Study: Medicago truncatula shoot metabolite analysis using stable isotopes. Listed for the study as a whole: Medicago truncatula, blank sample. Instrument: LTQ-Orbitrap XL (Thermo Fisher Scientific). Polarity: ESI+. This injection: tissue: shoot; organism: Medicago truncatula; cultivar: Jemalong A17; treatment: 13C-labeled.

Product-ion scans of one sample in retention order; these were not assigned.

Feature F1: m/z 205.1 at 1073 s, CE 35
189.0:100

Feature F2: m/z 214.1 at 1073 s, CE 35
197.2:100

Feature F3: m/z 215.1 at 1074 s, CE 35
198.1:100

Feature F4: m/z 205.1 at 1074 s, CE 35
188.1:100 189.1:9

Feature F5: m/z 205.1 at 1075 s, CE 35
188.2:4 189.1:100

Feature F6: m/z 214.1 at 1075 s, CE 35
197.2:100

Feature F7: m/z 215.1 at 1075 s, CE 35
198.2:100

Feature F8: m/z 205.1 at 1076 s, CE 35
188.1:100 189.2:8

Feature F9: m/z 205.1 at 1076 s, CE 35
188.2:5 189.1:100

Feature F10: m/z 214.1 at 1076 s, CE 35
197.1:100

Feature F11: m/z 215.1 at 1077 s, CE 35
198.2:100

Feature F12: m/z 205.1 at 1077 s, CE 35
188.1:100 189.1:9

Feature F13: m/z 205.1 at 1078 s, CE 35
188.2:5 189.1:100

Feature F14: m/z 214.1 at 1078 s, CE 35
197.1:100

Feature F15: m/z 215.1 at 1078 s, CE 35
198.1:100

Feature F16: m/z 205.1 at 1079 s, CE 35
188.1:100 189.1:9

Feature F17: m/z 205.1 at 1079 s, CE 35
189.1:100

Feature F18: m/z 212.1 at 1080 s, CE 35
197.2:100

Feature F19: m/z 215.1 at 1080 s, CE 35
198.1:100

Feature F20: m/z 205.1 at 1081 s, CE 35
188.1:100 189.1:8

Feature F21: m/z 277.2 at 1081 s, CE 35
114.1:18 115.1:7 147.1:5 217.2:20 218.2:6 235.2:4 260.2:100

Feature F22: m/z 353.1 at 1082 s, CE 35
311.4:12 328.6:4 329.2:17 330.2:5 335.1:74 336.2:100

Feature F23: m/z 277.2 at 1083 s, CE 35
114.1:23 115.0:10 147.0:7 217.2:27 218.2:11 235.1:4 260.2:100 261.3:18

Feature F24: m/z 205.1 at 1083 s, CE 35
188.1:100

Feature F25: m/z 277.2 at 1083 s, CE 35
114.1:11 115.1:13 217.3:5 218.3:18 219.2:6 236.2:4 261.1:100

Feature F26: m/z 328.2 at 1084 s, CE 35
283.2:100

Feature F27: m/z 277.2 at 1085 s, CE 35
114.1:26 115.1:10 147.0:7 217.2:25 218.2:10 235.2:5 260.2:100 261.2:18

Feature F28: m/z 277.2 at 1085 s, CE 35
114.1:10 115.1:13 217.3:5 218.2:17 219.2:5 261.2:100

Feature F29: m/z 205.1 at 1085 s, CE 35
188.1:100

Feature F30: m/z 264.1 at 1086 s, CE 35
218.1:100 246.1:51 249.2:5

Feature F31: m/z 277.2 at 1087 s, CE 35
114.0:25 115.1:11 147.0:6 217.2:29 218.2:12 235.2:5 260.2:100 261.3:19

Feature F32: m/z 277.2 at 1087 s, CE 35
114.1:10 115.1:13 217.3:5 218.2:17 219.2:5 261.1:100

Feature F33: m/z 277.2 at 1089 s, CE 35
114.1:24 115.1:10 147.1:7 217.2:29 218.2:11 235.2:5 260.2:100 261.2:18

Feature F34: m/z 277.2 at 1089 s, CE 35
114.1:12 115.1:13 217.2:5 218.2:18 219.2:6 236.2:5 260.2:7 261.2:100

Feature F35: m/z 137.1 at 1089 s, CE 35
90.0:100 91.0:4 95.1:5 119.0:5 120.0:6

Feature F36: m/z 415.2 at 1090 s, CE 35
224.1:11 250.2:12 266.9:13 268.1:40 286.1:19 302.2:9 303.2:19 304.0:100 324.1:12 368.6:8 369.3:18 370.2:20 397.3:50 406.0:11

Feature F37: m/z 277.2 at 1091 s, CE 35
114.1:22 115.1:10 147.1:6 217.2:25 218.2:11 235.2:6 260.1:100 261.2:20

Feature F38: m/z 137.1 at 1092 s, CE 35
90.0:100 91.1:5 95.0:4 120.0:7

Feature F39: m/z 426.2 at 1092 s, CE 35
156.1:12 246.8:13 318.1:5 372.8:12 378.3:6 380.2:8 381.3:16 382.2:7 390.2:12 391.1:52 408.1:46 408.9:100 416.6:8 417.6:6

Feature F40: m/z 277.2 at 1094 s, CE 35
114.1:18 115.1:7 147.1:5 217.2:23 218.2:7 235.2:4 259.4:6 260.2:100

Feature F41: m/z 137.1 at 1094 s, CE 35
90.0:100 91.0:4 95.0:6 119.0:4 120.1:6

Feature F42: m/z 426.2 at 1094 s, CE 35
156.1:12 238.0:10 269.0:13 346.5:7 375.0:24 382.1:7 383.2:33 392.1:10 392.9:86 409.5:9 410.2:30 411.0:100 412.3:8 419.4:7

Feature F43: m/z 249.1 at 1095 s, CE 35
233.1:100

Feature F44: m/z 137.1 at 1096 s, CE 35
81.0:4 90.0:100 95.1:6 116.4:5 119.0:4 120.1:6 125.3:4

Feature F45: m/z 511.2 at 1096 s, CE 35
170.1:8 272.2:9 288.1:12 289.1:16 305.1:11 306.2:16 356.2:7 377.2:26 378.3:14 480.1:12 481.2:25 494.4:17 495.2:74 496.2:100

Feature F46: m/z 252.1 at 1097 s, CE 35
210.2:7 224.2:6 234.1:100

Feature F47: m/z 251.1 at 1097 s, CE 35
233.1:100

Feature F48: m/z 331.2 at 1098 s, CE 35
237.3:22 238.2:25 239.2:13 255.1:10 256.0:11 257.0:8 279.1:11 280.1:10 281.1:7 296.4:15 297.1:100 298.0:92 299.0:36 315.3:8

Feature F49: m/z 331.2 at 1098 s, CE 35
237.0:27 254.5:5 255.2:9 279.2:13 296.9:100

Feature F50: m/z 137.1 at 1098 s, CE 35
90.0:100 95.0:5 116.3:4 118.9:5 120.0:6 125.1:5

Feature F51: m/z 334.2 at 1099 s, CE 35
239.0:31 257.1:8 281.1:12 298.2:16 299.0:100 303.9:5 316.0:6

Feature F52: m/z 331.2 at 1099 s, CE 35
235.6:8 236.2:25 254.0:16 278.1:16 295.4:23 296.1:100 313.1:10

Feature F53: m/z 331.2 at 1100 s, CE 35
237.0:25 238.1:26 239.1:13 255.2:10 256.1:13 257.1:5 279.1:10 280.1:11 281.1:8 296.4:14 297.0:89 298.0:100 299.0:43 304.0:5

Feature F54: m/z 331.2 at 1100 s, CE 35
237.0:34 255.0:11 279.2:15 296.3:11 297.0:100 314.2:5

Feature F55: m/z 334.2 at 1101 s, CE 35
239.0:26 257.1:11 281.1:11 289.2:4 298.9:100 303.9:6 316.3:5

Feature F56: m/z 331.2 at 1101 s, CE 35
163.2:4 236.0:30 254.1:12 278.1:12 296.0:100 313.2:11

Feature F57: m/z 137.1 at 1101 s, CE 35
81.0:4 90.0:100 91.0:4 95.0:6 119.0:4 120.0:6

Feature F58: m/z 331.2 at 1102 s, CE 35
237.0:23 238.1:28 239.2:13 255.2:13 256.1:14 279.1:10 280.1:11 281.3:7 296.4:15 297.1:100 298.1:96 299.1:44 314.3:8 315.2:11

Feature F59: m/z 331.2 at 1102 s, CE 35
164.2:4 237.0:36 255.0:17 279.1:18 296.6:42 297.2:100 314.2:14 315.2:5

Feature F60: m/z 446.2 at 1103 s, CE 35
130.0:7 131.1:57 132.0:100 133.2:65 299.1:9 317.0:11 328.1:8 367.2:8 385.2:10 402.5:10 403.5:14 430.2:37 431.2:8 439.5:7
